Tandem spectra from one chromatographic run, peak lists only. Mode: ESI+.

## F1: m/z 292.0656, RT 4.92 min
{"mz": [123.0010,124.0091,128.0647,129.0717,130.0747,158.9780,159.9818,160.9743,205.1009,225.0479],
 "int": [7,2,9,10,2,100,8,48,5,2]}

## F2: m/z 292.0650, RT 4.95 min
{"mz": [123.0024,124.0102,128.0644,129.0723,158.9780,159.9811,160.9748,161.9796,162.0239,205.1019],
 "int": [8,3,9,13,100,8,58,3,2,3]}

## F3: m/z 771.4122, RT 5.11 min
{"mz": [230.1575,277.0317,373.1866,552.6214,567.3185,696.3713,733.9333,762.4219,769.6185,771.4120],
 "int": [5,5,5,5,5,7,5,5,6,100]}

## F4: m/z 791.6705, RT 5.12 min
{"mz": [136.0788,353.2864,593.3854,603.5275,604.5455,605.5491,606.5549,607.5578,758.4018,785.5909],
 "int": [13,12,13,18,25,100,47,21,18,13]}

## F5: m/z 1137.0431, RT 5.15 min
{"mz": [168.0699,942.5093,998.0648,1039.2360,1073.1893,1084.5376,1134.5535,1134.8754,1135.2314,1137.0477],
 "int": [8,8,8,8,8,16,16,10,21,100]}

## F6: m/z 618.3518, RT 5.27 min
{"mz": [120.0687,129.1048,159.0916,183.0757,266.1594,433.2649,519.2153,568.5661,599.3342,616.5995],
 "int": [50,52,100,59,46,46,61,49,53,55]}

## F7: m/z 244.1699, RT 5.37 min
{"mz": [130.0686,150.0045,158.0619,159.0697,160.0746,162.0528,172.0787,173.0852,186.0894,244.1685],
 "int": [17,7,7,100,6,5,66,9,7,64]}

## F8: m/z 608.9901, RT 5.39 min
{"mz": [86.1015,136.0775,188.1028,216.0989,253.1193,275.0356,282.1884,300.1293,437.7228,515.2233],
 "int": [26,97,35,65,100,20,20,19,19,27]}

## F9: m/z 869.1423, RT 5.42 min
{"mz": [175.0879,203.0885,260.1022,345.1964,346.1970,373.1867,504.2250,804.4015,865.4563,866.1083],
 "int": [65,55,39,100,39,72,34,39,31,43]}

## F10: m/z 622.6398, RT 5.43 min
{"mz": [120.0802,171.0701,188.1158,549.9626,550.6100,575.2726,593.2827,595.9632,615.9685,616.6277],
 "int": [30,41,31,29,43,32,29,37,100,33]}

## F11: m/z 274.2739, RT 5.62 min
{"mz": [83.0903,102.0955,119.0912,135.0799,153.0330,158.9802,160.9774,177.0449,256.2608,274.2719],
 "int": [9,18,9,9,9,29,8,11,45,100]}

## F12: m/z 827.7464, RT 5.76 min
{"mz": [136.0758,253.1184,254.1182,594.3634,716.8221,717.3006,717.8207,752.3272,770.3130,799.0774],
 "int": [47,100,16,17,17,13,15,14,15,20]}

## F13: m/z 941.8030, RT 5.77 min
{"mz": [253.1183,453.2269,481.2672,566.3223,761.4116,806.6816,824.3645,842.7631,851.4929,856.9470],
 "int": [100,18,20,18,19,20,18,23,18,18]}

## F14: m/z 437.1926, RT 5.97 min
{"mz": [120.0835,148.0809,158.9771,160.9717,190.9659,263.1307,275.0377,299.1038,303.1169,437.1906],
 "int": [14,4,50,4,7,4,9,4,9,100]}

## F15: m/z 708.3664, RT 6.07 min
{"mz": [129.0709,223.0230,268.2321,270.1430,277.0360,277.0558,437.1913,438.1821,438.2006,438.2867],
 "int": [10,8,9,9,8,7,100,13,14,9]}

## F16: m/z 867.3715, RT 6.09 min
{"mz": [437.1931,453.1659,453.2469,454.1703,455.1697,456.1692,605.5378],
 "int": [4,100,2,25,10,3,2]}

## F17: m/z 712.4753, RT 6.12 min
{"mz": [221.1276,250.2518,262.2517,280.2630,281.2677,298.2741,299.3035,437.1942,438.1890,439.1985],
 "int": [2,7,3,100,12,9,2,10,4,2]}

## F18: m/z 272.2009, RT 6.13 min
{"mz": [159.0692,160.0762,168.0810,172.0764,173.0832,184.0755,185.0810,186.0914,270.1830,272.2004],
 "int": [100,9,8,53,12,44,12,7,8,93]}

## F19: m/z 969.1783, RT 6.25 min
{"mz": [120.0843,279.1690,280.1743,412.2027,660.3217,661.3342,817.8965,901.9879,925.4824,969.1831],
 "int": [16,100,29,9,10,11,9,9,12,11]}

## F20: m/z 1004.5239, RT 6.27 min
{"mz": [136.0776,283.1264,295.1099,343.1956,414.1687,513.2371,701.2947,867.1278,965.4908,1004.5134],
 "int": [31,100,38,17,85,39,15,19,16,41]}

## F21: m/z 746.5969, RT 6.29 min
{"mz": [129.1067,184.0745,185.0799,243.1286,387.2870,603.5309,604.5421,605.5518,606.5530,746.5998],
 "int": [11,100,10,9,8,24,13,28,23,11]}

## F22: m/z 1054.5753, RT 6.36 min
{"mz": [104.1137,203.0529,337.2835,341.1432,358.1710,359.1756,835.9551,1041.5363,1045.5326,1054.5645],
 "int": [9,6,7,7,100,14,6,9,8,10]}

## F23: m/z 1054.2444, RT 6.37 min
{"mz": [337.2706,358.1715,359.1767,471.2539,472.2556,651.7241,898.4869,1050.5983,1051.5586,1054.2518],
 "int": [6,100,31,15,8,6,6,6,7,17]}

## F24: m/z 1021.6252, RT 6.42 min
{"mz": [184.0746,361.2747,483.2516,520.3356,521.3412,522.3467,524.2747,542.3146,543.3160,544.3425],
 "int": [65,4,4,100,34,5,11,10,4,3]}

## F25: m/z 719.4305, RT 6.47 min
{"mz": [101.0736,184.0735,200.1020,268.2320,339.2626,340.2801,356.2872,363.1678,467.3305,577.5142],
 "int": [11,100,44,16,11,11,13,11,14,11]}

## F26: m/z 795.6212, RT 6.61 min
{"mz": [184.0748,185.0760,282.2790,478.3246,496.3376,497.3435,498.3474,605.5500,606.5504,607.5620],
 "int": [100,5,2,3,63,18,2,2,5,2]}

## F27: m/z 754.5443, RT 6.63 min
{"mz": [268.2314,282.2788,337.2740,361.2722,382.2690,383.2751,467.3567,495.3586,613.5513,754.5426],
 "int": [10,10,10,17,44,19,11,16,11,100]}

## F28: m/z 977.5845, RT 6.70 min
{"mz": [282.2797,313.2754,339.2884,436.2844,454.2917,455.2940,496.3417,518.3320,524.2898,546.2762],
 "int": [6,31,28,20,100,24,15,7,9,6]}

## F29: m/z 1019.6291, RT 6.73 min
{"mz": [104.1097,184.0741,496.3362,497.3404,498.3494,518.3170,519.3238,520.3272,522.3516,1016.6580],
 "int": [4,8,100,25,5,12,4,2,2,2]}

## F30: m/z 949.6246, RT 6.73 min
{"mz": [104.1088,184.0777,459.2462,478.3203,496.3385,497.3344,498.3409,518.3204,671.8038,851.4470],
 "int": [4,5,6,4,100,32,6,33,4,4]}

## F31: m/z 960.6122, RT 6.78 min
{"mz": [184.0751,339.2891,340.2895,480.3041,481.3102,485.2651,522.3507,544.3351,545.3301,546.3429],
 "int": [8,100,30,38,10,5,5,25,4,4]}

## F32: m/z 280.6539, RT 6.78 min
{"mz": [104.1106,112.9968,125.0018,162.9487,181.0273,184.0745,190.9636,216.9786,228.9792,240.0996],
 "int": [31,20,64,21,39,100,73,38,29,49]}

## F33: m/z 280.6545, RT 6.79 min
{"mz": [104.1102,125.0011,149.0152,181.0267,184.0746,190.9626,216.9775,228.9781,240.1003,246.9890],
 "int": [29,57,16,27,100,22,41,28,49,18]}

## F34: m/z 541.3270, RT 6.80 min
{"mz": [86.0981,146.9836,240.1017,339.2881,340.2957,372.1841,485.2626,486.2619,511.7903,541.3267],
 "int": [4,34,7,41,5,4,100,7,4,19]}

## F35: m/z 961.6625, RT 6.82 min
{"mz": [184.0739,185.0760,339.2969,440.3146,480.3113,481.3179,522.3535,523.3547,524.3605,544.3312],
 "int": [44,8,10,14,8,5,100,25,6,13]}

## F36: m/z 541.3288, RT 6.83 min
{"mz": [146.9812,184.0752,302.3059,339.2880,340.2991,361.2684,388.2869,459.1536,485.2619,541.3298],
 "int": [43,30,9,45,8,14,6,7,100,9]}

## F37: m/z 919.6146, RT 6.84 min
{"mz": [339.2896,340.2914,397.2679,422.3020,440.3139,462.2993,480.3073,481.3077,482.3615,483.3640],
 "int": [61,13,23,16,87,30,100,36,62,18]}

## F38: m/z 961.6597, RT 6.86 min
{"mz": [104.1096,339.2871,462.2918,480.3078,481.3108,482.3583,483.3634,504.3417,522.3534,523.3547],
 "int": [7,7,4,16,6,100,21,3,17,4]}

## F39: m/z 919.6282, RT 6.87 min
{"mz": [339.2885,340.2913,438.2972,439.3023,462.2993,480.3069,481.3095,482.3584,483.3627,484.3658],
 "int": [20,4,19,5,7,36,9,100,24,5]}

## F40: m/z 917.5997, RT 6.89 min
{"mz": [104.1088,339.2892,438.2961,462.2949,480.3070,480.3377,481.3137,481.3407,482.3604,483.3656],
 "int": [7,26,19,13,40,33,10,14,100,17]}

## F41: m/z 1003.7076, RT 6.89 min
{"mz": [104.1113,184.0736,480.3423,482.3600,483.3631,522.3535,523.3569,544.3383,1001.6953,1003.7029],
 "int": [6,6,26,69,16,100,27,7,9,43]}

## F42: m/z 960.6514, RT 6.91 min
{"mz": [104.1113,184.0746,438.2958,480.3460,481.3475,482.3557,504.3365,522.3541,523.3567,524.3616],
 "int": [4,7,8,12,5,14,5,100,29,5]}

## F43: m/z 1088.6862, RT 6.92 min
{"mz": [284.2943,395.2466,438.2955,439.3040,440.3023,480.3446,502.3235,522.3631,544.3310,720.5616],
 "int": [6,5,100,17,14,6,7,8,13,5]}

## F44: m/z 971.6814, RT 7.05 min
{"mz": [464.3147,486.2773,506.3589,507.3584,508.2777,508.3731,509.2735,509.3758,510.3656,511.3777],
 "int": [15,4,21,9,12,100,6,34,13,5]}

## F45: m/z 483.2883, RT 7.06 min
{"mz": [104.1115,176.9920,184.0746,228.9761,339.2888,340.2897,425.2403,443.2513,459.2182,477.2287],
 "int": [26,12,12,6,27,8,7,100,12,11]}

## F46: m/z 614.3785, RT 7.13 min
{"mz": [138.0569,168.0659,186.0766,187.0782,264.2671,265.2743,341.3071,366.1330,421.2596,520.5057],
 "int": [53,28,12,14,41,17,100,21,13,19]}

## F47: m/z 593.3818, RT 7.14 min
{"mz": [184.0775,200.1382,211.2045,268.2295,275.1356,373.2814,382.2685,544.3474,545.3096,545.3415],
 "int": [28,31,23,77,18,23,68,100,19,33]}

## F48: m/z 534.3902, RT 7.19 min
{"mz": [86.1011,98.9871,104.1103,105.1114,125.0016,143.0933,184.0750,185.0746,516.3755,534.3870],
 "int": [10,5,99,4,16,3,100,7,5,58]}

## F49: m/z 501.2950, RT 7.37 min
{"mz": [171.1387,189.1478,195.0046,341.3027,355.1431,361.2737,443.2524,461.2611,462.2564,477.2293],
 "int": [9,6,5,15,5,17,16,100,8,6]}

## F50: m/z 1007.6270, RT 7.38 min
{"mz": [104.1114,341.3007,482.3239,483.3306,504.3047,506.3604,524.3696,525.3721,526.3760,546.3506],
 "int": [4,4,11,4,4,4,100,36,5,4]}

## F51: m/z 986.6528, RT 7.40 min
{"mz": [310.3031,341.3053,342.3029,464.3083,465.3039,482.3261,483.3288,504.3117,524.3650,546.3486],
 "int": [12,58,12,22,11,100,18,8,15,12]}

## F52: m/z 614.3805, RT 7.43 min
{"mz": [138.0569,168.0669,186.0762,204.0881,264.2719,265.2708,366.1370,502.5020,520.5084,521.5166],
 "int": [100,50,41,75,48,26,35,21,58,32]}

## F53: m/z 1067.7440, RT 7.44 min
{"mz": [184.0752,204.0855,495.3404,524.3663,546.3644,608.4315,808.5911,809.5724,835.6186,1067.7415],
 "int": [13,6,6,8,12,11,7,8,7,100]}

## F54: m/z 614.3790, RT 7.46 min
{"mz": [126.0569,138.0564,168.0692,186.0743,204.0863,264.2677,265.2743,503.5035,520.5095,521.5095],
 "int": [52,100,56,35,43,70,24,29,52,25]}

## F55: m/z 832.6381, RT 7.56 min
{"mz": [104.1092,105.1132,184.0741,185.0800,361.2633,473.2988,474.3052,532.3701,533.3741,534.3781],
 "int": [7,1,12,2,2,31,7,100,28,5]}

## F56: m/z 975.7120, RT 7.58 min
{"mz": [104.1084,466.3262,508.3715,508.5853,509.3790,510.2917,510.3892,511.3923,512.3976,532.3679],
 "int": [4,8,13,1,5,3,100,31,7,2]}

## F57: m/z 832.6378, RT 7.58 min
{"mz": [184.0743,361.2769,466.3341,473.2968,474.3033,530.3647,532.3691,533.3702,534.3820,693.6296],
 "int": [88,8,6,42,14,9,100,41,12,10]}

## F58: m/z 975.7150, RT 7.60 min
{"mz": [104.1086,105.1158,184.0739,466.3297,508.3733,509.3754,510.2868,510.3901,511.2896,511.3939],
 "int": [6,6,4,5,75,25,13,100,5,37]}

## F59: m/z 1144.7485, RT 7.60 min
{"mz": [367.1482,466.3287,467.3360,468.3373,530.3492,532.3627,676.5537,768.5923,769.5761,796.6426],
 "int": [9,100,33,14,8,8,9,9,7,7]}

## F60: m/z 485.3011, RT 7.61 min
{"mz": [120.9702,176.9930,195.0025,294.3109,301.1740,341.3067,365.6698,427.2548,445.2651,446.2675],
 "int": [6,9,4,5,4,11,5,12,100,13]}

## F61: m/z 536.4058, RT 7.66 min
{"mz": [86.1000,104.1098,105.1129,125.0031,125.1360,143.0113,181.0273,184.0750,185.0794,536.4038],
 "int": [13,100,9,21,2,2,4,83,7,56]}

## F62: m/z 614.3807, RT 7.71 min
{"mz": [138.0568,139.0589,168.0667,186.0767,204.0865,264.2686,265.2690,502.4973,520.5104,521.5089],
 "int": [100,18,57,20,48,67,15,18,50,20]}

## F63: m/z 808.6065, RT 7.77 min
{"mz": [184.0737,185.0789,207.9994,337.2667,361.2655,605.5521,606.5438,626.5144,627.5338,749.5115],
 "int": [100,8,15,9,6,5,7,5,14,5]}

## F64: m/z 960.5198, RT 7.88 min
{"mz": [120.0842,237.1225,238.1295,683.3130,704.2928,792.4272,881.4943,890.4875,930.8240,956.0388],
 "int": [30,100,14,18,14,14,19,16,16,17]}

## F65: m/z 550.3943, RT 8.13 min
{"mz": [104.1110,135.1199,153.1304,163.1476,171.1359,181.1593,182.1700,184.0740,185.0801,199.1712],
 "int": [28,12,35,10,11,22,10,100,11,28]}

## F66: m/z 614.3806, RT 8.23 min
{"mz": [138.0570,168.0660,186.0770,204.0875,264.2670,265.2741,366.1415,503.4993,520.5062,521.5110],
 "int": [100,42,25,41,95,15,33,22,54,15]}

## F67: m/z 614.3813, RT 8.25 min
{"mz": [138.0571,168.0681,169.0682,186.0786,204.0899,264.2697,265.2708,366.1406,520.5106,521.5031],
 "int": [100,44,25,29,38,81,27,35,68,37]}

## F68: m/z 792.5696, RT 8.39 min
{"mz": [184.0740,185.0770,265.2535,341.3043,352.2847,603.5293,604.5416,605.5480,606.5519,607.5554],
 "int": [86,12,6,4,5,4,5,100,54,14]}

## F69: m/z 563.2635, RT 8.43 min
{"mz": [86.1003,104.1103,105.1164,125.0018,184.0748,501.3286,502.3393,560.4027,561.4103,563.2626],
 "int": [11,94,7,20,100,41,13,7,7,75]}

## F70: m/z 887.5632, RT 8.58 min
{"mz": [184.0745,269.2297,283.0169,341.3006,603.5375,627.5340,628.5369,629.5506,630.5487,631.5642],
 "int": [43,14,16,30,9,100,51,40,16,14]}

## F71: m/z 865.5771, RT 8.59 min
{"mz": [121.1028,147.9892,184.0762,265.2477,341.3073,602.5208,603.5338,604.5341,605.5491,606.5551],
 "int": [8,8,48,9,10,12,65,38,100,28]}

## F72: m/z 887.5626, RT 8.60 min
{"mz": [184.0765,185.0810,283.0203,341.3051,342.3041,627.5366,628.5391,629.5513,630.5558,631.5642],
 "int": [48,14,36,64,19,100,58,68,20,9]}

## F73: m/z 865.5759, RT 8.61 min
{"mz": [95.0917,184.0728,208.0022,602.5248,603.5347,604.5405,605.5504,606.5483,607.5494,721.6444],
 "int": [17,46,13,10,94,38,100,47,15,10]}

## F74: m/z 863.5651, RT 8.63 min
{"mz": [184.0729,185.0787,264.2748,387.2804,601.5209,602.5177,603.5329,604.5386,605.5439,606.5540],
 "int": [100,19,14,12,37,11,68,48,38,17]}

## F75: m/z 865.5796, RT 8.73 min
{"mz": [184.0735,207.9988,265.2469,603.5351,604.5385,605.5498,606.5559,607.5553,862.6312,863.6309],
 "int": [49,13,14,82,25,100,45,12,12,10]}

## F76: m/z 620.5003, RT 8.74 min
{"mz": [97.1039,104.1102,105.1120,125.0032,184.0743,331.9437,477.9861,558.4111,603.5394,620.4974],
 "int": [4,85,14,9,59,5,5,7,4,100]}

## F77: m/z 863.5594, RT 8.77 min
{"mz": [184.0751,184.1039,185.0792,267.2703,601.5222,603.5351,604.5307,605.5447,606.5514,720.6391],
 "int": [71,11,19,13,16,98,33,100,30,11]}

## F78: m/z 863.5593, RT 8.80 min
{"mz": [86.1012,184.0749,207.9983,553.3937,595.5550,601.5056,603.5308,604.5352,605.5530,606.5383],
 "int": [10,100,14,10,9,13,70,15,67,19]}

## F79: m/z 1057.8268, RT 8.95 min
{"mz": [666.4847,667.4867,668.4855,725.5549,725.7408,726.5623,726.6731,727.5653,728.5664],
 "int": [13,6,2,100,1,35,1,8,3]}

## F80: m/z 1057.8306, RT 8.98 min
{"mz": [353.1554,666.4863,667.4848,684.4986,725.5542,725.9304,726.5576,727.5611,727.7883,743.5540],
 "int": [4,15,9,3,100,3,39,6,4,4]}

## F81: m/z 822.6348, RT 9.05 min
{"mz": [184.0741,185.0778,761.5464,762.5441,763.5630,764.5638,765.5737,818.6106,820.6174,822.6332],
 "int": [100,3,5,3,10,7,6,4,7,25]}

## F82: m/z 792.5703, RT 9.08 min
{"mz": [184.0744,185.0775,186.0780,352.2848,605.5478,606.5502,607.5562,735.5289,737.5480,788.6052],
 "int": [100,10,3,2,34,11,4,4,5,3]}

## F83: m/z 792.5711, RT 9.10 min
{"mz": [184.0741,185.0775,186.0791,605.5497,606.5502,607.5557,735.5275,737.5474,788.6094,789.6170],
 "int": [100,8,3,41,17,7,4,5,4,3]}

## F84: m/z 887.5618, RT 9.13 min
{"mz": [184.0746,185.0798,283.0159,341.3026,342.3099,627.5281,629.5524,630.5441,884.7428,887.5582],
 "int": [100,8,18,16,9,28,16,13,18,12]}

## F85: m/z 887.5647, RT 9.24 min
{"mz": [184.0750,185.0771,203.1797,283.0177,341.3048,627.5337,628.5317,629.5450,630.5562,885.7416],
 "int": [100,8,12,10,25,38,19,24,11,8]}

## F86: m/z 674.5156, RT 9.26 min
{"mz": [125.0016,184.0735,185.0796,311.2541,339.2863,365.2633,390.3001,422.0534,427.2884,536.5556],
 "int": [13,100,11,18,9,8,7,9,9,14]}

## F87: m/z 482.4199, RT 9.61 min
{"mz": [85.0321,144.1052,172.0847,307.2482,324.2709,325.2723,339.2896,380.3505,437.3579,482.4168],
 "int": [26,21,8,13,77,19,10,9,10,100]}

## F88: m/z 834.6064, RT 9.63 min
{"mz": [146.9832,184.0744,185.0792,361.2711,474.3664,651.5367,693.6127,775.5224,776.5849,832.5903],
 "int": [4,100,10,13,4,5,5,7,5,7]}

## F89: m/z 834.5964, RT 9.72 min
{"mz": [184.0743,236.2375,264.2669,361.2741,474.4648,492.4782,493.4768,651.5328,816.5724,834.6024],
 "int": [100,15,25,7,10,39,16,6,6,8]}

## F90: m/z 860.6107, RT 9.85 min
{"mz": [184.0736,185.0761,262.2528,263.2561,500.4858,518.4915,519.4975,520.5010,842.6091,843.5984],
 "int": [95,9,82,17,23,100,41,11,11,11]}

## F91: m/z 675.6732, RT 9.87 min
{"mz": [111.0853,126.0667,184.0728,303.3157,321.3148,535.4716,537.5417,538.5235,577.5310,673.5021],
 "int": [9,10,100,9,12,10,17,11,10,8]}

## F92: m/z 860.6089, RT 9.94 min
{"mz": [146.9828,184.0737,185.0809,262.2509,264.2701,282.2776,518.4965,856.7220,857.7116,858.7308],
 "int": [5,100,17,6,5,7,17,7,9,7]}

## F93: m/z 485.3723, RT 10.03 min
{"mz": [81.0741,116.0567,140.1054,172.0815,266.2786,268.2968,269.3045,326.2856,327.2887,485.3737],
 "int": [8,7,7,25,7,11,7,100,37,48]}

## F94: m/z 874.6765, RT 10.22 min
{"mz": [184.0746,185.0788,811.5447,815.5997,816.5928,817.6016,818.6027,870.5784,872.6476,874.6642],
 "int": [100,5,6,7,10,18,7,5,5,26]}

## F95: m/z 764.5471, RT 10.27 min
{"mz": [184.0741,185.0790,577.5203,623.5001,707.5001,708.4974,760.5827,761.5836,762.5885,764.5536],
 "int": [100,7,6,5,15,5,14,20,11,6]}

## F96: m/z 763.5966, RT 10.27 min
{"mz": [184.0737,185.0790,387.2839,577.5137,707.4940,708.5049,759.5737,760.5868,761.5860,763.6052],
 "int": [100,4,4,4,11,4,6,36,21,4]}

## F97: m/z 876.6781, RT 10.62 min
{"mz": [184.0742,305.9863,518.4896,536.5184,575.5094,810.5800,816.5918,817.6348,818.6096,876.6748],
 "int": [100,8,13,8,7,9,7,9,11,50]}

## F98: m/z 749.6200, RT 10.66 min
{"mz": [184.0744,185.0769,186.0766,361.2710,605.5507,606.5527,607.5623,611.5367,746.5952,749.6109],
 "int": [100,11,2,6,21,12,3,2,3,2]}

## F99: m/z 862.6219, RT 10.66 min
{"mz": [184.0735,264.2670,265.2693,282.2774,502.4835,520.5049,521.5125,801.5471,844.6184,845.6340],
 "int": [100,74,25,28,18,67,21,18,18,10]}

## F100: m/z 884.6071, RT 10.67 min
{"mz": [184.0724,283.0264,303.9866,339.2834,367.2787,496.3610,780.5856,795.6105,881.4925,884.6052],
 "int": [76,5,7,12,8,5,7,7,11,100]}

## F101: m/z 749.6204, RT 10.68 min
{"mz": [184.0744,185.0792,361.2720,362.2757,605.5485,606.5541,607.5634,611.5363,746.5959,747.6031],
 "int": [100,8,4,2,20,12,2,2,2,2]}

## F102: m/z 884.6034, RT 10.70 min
{"mz": [175.1425,184.0766,184.1956,185.0712,226.1588,880.7059,881.7492,882.5582,882.7430,884.6023],
 "int": [4,39,4,5,5,4,3,4,4,100]}

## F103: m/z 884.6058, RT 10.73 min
{"mz": [184.0746,185.0726,306.9805,628.5471,703.5467,880.7204,881.7222,882.4939,882.7181,884.6068],
 "int": [33,3,3,3,3,5,2,3,3,100]}

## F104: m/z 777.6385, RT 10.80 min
{"mz": [146.9830,184.0739,185.0764,575.4987,597.4819,598.4833,721.4722,722.4747,774.6224,775.6304],
 "int": [12,100,8,8,16,4,16,5,5,6]}

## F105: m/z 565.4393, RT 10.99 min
{"mz": [102.0431,147.1171,264.2679,264.3275,282.2411,282.2766,310.3270,406.3576,462.4425,563.3730],
 "int": [13,11,100,9,10,26,9,17,23,10]}

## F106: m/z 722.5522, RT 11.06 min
{"mz": [164.0124,184.0738,185.0766,337.2770,361.2721,363.2867,540.4746,578.5239,720.5820,722.5512],
 "int": [3,100,12,4,6,3,3,3,11,82]}

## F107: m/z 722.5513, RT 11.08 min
{"mz": [184.0744,185.0744,269.2278,337.2733,360.2674,361.2731,540.4631,719.5880,720.5789,722.5519],
 "int": [84,5,3,5,3,5,3,3,5,100]}

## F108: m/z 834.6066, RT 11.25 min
{"mz": [146.9833,184.0741,185.0792,207.9969,361.2784,653.5483,775.5171,777.5301,830.5790,832.5843],
 "int": [11,100,8,5,6,5,6,6,7,6]}

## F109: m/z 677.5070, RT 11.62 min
{"mz": [123.1291,184.0795,187.0830,254.2066,291.2338,348.2429,364.2599,436.2939,664.4568,677.5080],
 "int": [8,24,7,7,7,7,7,10,9,100]}

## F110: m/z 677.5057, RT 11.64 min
{"mz": [104.1101,131.0782,171.0390,184.0734,417.3090,585.5699,590.4694,607.3976,675.4646,677.5051],
 "int": [10,10,8,89,8,9,15,9,9,100]}

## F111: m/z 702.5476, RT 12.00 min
{"mz": [135.1230,184.0755,337.2734,339.2899,364.2567,561.5365,563.5426,564.5422,645.3704,646.3707],
 "int": [7,100,21,34,8,5,7,7,29,18]}

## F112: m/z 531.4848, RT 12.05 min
{"mz": [97.0686,125.0570,219.0981,238.1137,283.2502,338.1712,475.3579,491.2021,529.3052,531.4826],
 "int": [9,8,8,7,7,8,8,6,9,100]}

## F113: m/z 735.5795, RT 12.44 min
{"mz": [105.0721,111.0861,146.9838,184.0741,185.0751,279.2645,361.2740,679.4722,680.4660,732.5586],
 "int": [4,5,6,100,11,6,11,16,5,4]}

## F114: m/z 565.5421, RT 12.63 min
{"mz": [163.1561,252.2677,262.2580,263.2527,264.2695,265.2715,266.2817,282.2776,283.2798,310.3068],
 "int": [4,14,27,7,100,26,5,12,9,7]}

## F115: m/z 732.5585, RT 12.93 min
{"mz": [184.0734,185.0766,337.2715,339.2870,340.2935,341.3036,392.2886,589.5468,590.5571,667.5242],
 "int": [100,10,5,35,12,5,5,10,6,6]}

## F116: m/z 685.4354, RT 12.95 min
{"mz": [180.0735,205.1620,255.1237,370.1829,554.3508,562.4622,608.3924,609.3928,665.4589,685.4327],
 "int": [2,2,2,2,2,2,3,3,2,100]}

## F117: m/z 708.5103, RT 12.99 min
{"mz": [184.0723,439.2032,495.2656,496.2645,551.3266,552.3302,607.3892,608.3916,663.4525,664.4528],
 "int": [11,8,44,17,79,35,100,42,65,26]}

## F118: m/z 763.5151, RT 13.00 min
{"mz": [100.1166,101.0741,102.0777,146.9828,184.0740,185.0779,581.4836,705.4865,706.4837,709.5120],
 "int": [4,19,3,15,100,9,3,17,8,3]}

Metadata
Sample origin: Homo sapiens
MS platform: maXis
Clinical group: cystic fibrosis
Material: sputum
Extract: ethyl acetate and methanol
Method: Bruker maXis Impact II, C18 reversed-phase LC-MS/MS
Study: Longitudinal CF Sputum Samples
